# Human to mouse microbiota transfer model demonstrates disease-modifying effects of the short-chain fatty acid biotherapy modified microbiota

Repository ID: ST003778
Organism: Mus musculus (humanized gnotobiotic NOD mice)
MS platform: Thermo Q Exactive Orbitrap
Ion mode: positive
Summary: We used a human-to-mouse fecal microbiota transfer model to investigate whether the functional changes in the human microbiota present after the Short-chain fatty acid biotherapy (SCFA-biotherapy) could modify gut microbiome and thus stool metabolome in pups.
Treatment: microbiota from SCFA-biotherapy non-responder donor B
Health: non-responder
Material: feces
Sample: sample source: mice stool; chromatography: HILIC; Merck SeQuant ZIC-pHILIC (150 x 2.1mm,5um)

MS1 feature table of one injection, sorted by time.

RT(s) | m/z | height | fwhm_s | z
159 | 141.114 | 1.3e6 | 110 | -
186 | 594.512 | 2.6e6 | 27 | -
187 | 568.496 | 1.2e6 | 21 | -
187 | 716.523 | 1.1e6 | 34 | -
187 | 592.496 | 3.6e6 | 23 | 1
187 | 590.482 | 1.2e6 | 17 | 1
187 | 741.518 | 1.1e6 | 27 | -
189 | 573.452 | 1.1e6 | 43 | 1
190 | 536.167 | 3.2e6 | 14 | -
190 | 650.538 | 1.1e6 | 25 | 1
191 | 610.185 | 2.9e6 | 11 | 1
191 | 575.468 | 1.4e6 | 29 | -
191 | 538.167 | 1.3e6 | 12 | 1
192 | 612.521 | 4.5e6 | 32 | 1
192 | 608.466 | 4.0e6 | 15 | 1
192 | 663.454 | 2.9e6 | 18 | 1
192 | 595.493 | 2.5e6 | 22 | -
192 | 537.168 | 2.1e6 | 12 | -
192 | 586.509 | 1.7e6 | 25 | -
192 | 740.513 | 1.3e6 | 38 | -
192 | 568.429 | 1.1e6 | 12 | -
193 | 610.506 | 3.2e6 | 35 | 1
194 | 634.542 | 3.8e6 | 18 | 1
194 | 681.481 | 3.6e6 | 14 | 1
194 | 636.558 | 2.5e6 | 18 | 1
194 | 961.559 | 2.2e6 | 22 | -
194 | 632.529 | 1.4e6 | 15 | 1
194 | 938.604 | 1.4e6 | 20 | 1
194 | 940.616 | 1.3e6 | 42 | -
194 | 579.498 | 1.2e6 | 24 | -
194 | 684.542 | 1.1e6 | 18 | 1
194 | 612.184 | 1.1e6 | 13 | -
196 | 460.416 | 1.3e6 | 14 | -
196 | 715.502 | 1.2e6 | 18 | -
197 | 577.483 | 2.4e6 | 21 | -
197 | 391.284 | 2.3e6 | 31 | -
197 | 760.585 | 2.2e6 | 24 | 1
197 | 739.501 | 2.2e6 | 26 | -
197 | 480.406 | 1.8e6 | 20 | -
197 | 962.563 | 1.8e6 | 12 | -
197 | 977.553 | 1.6e6 | 34 | -
197 | 628.516 | 1.5e6 | 20 | -
197 | 806.570 | 1.3e6 | 20 | -
198 | 411.363 | 4.0e6 | 53 | 1
198 | 758.570 | 3.3e6 | 26 | -
198 | 782.569 | 2.2e6 | 26 | 1
198 | 602.500 | 1.9e6 | 27 | -
198 | 415.358 | 1.9e6 | 24 | 1
198 | 414.382 | 1.7e6 | 15 | -
198 | 401.342 | 1.6e6 | 24 | -
198 | 585.422 | 1.4e6 | 29 | -
198 | 425.379 | 1.4e6 | 17 | 1
198 | 786.600 | 1.2e6 | 30 | 1
198 | 397.349 | 1.1e6 | 29 | -
199 | 626.500 | 2.1e6 | 30 | 1
199 | 383.332 | 1.9e6 | 43 | -
199 | 399.363 | 1.7e6 | 56 | -
199 | 784.586 | 1.7e6 | 24 | 1
199 | 151.076 | 1.3e6 | 33 | -
199 | 417.337 | 1.3e6 | 24 | -
199 | 585.474 | 1.2e6 | 26 | -
200 | 463.379 | 5.3e6 | 37 | 1
200 | 427.358 | 5.2e6 | 37 | 1
200 | 413.378 | 4.8e6 | 34 | -
200 | 737.595 | 3.4e6 | 17 | 1
200 | 338.342 | 3.3e6 | 32 | 1
200 | 759.574 | 1.9e6 | 18 | -
200 | 664.499 | 1.7e6 | 21 | 1
200 | 447.348 | 1.7e6 | 26 | -
200 | 624.486 | 1.5e6 | 33 | -
200 | 423.328 | 1.5e6 | 37 | -
201 | 431.353 | 3.3e6 | 30 | 1
201 | 469.294 | 1.6e6 | 29 | -
201 | 978.569 | 1.5e6 | 21 | -
201 | 429.338 | 1.1e6 | 28 | -
201 | 464.412 | 1.1e6 | 13 | -
201 | 496.312 | 1.1e6 | 14 | -
202 | 385.347 | 3.6e6 | 54 | -
202 | 421.317 | 3.3e6 | 25 | -
202 | 362.270 | 2.9e6 | 26 | 1
202 | 535.272 | 2.3e6 | 35 | 1
202 | 339.290 | 1.8e6 | 34 | -
202 | 460.347 | 1.6e6 | 29 | -
202 | 642.493 | 1.3e6 | 14 | -
203 | 466.390 | 4.3e6 | 23 | 1
203 | 165.091 | 1.8e6 | 28 | -
203 | 436.307 | 1.3e6 | 49 | -
204 | 479.374 | 3.2e6 | 50 | 1
204 | 732.560 | 2.7e6 | 18 | -
204 | 452.374 | 1.3e6 | 25 | -
205 | 245.227 | 3.3e6 | 29 | -
205 | 733.574 | 2.7e6 | 22 | -
205 | 461.363 | 2.6e6 | 35 | -
205 | 495.309 | 2.4e6 | 23 | -
205 | 849.476 | 2.1e6 | 26 | 1
205 | 396.312 | 2.0e6 | 22 | -
205 | 422.328 | 1.8e6 | 15 | -
205 | 455.280 | 1.6e6 | 21 | 1
205 | 345.243 | 1.2e6 | 37 | -
205 | 386.350 | 1.1e6 | 46 | -
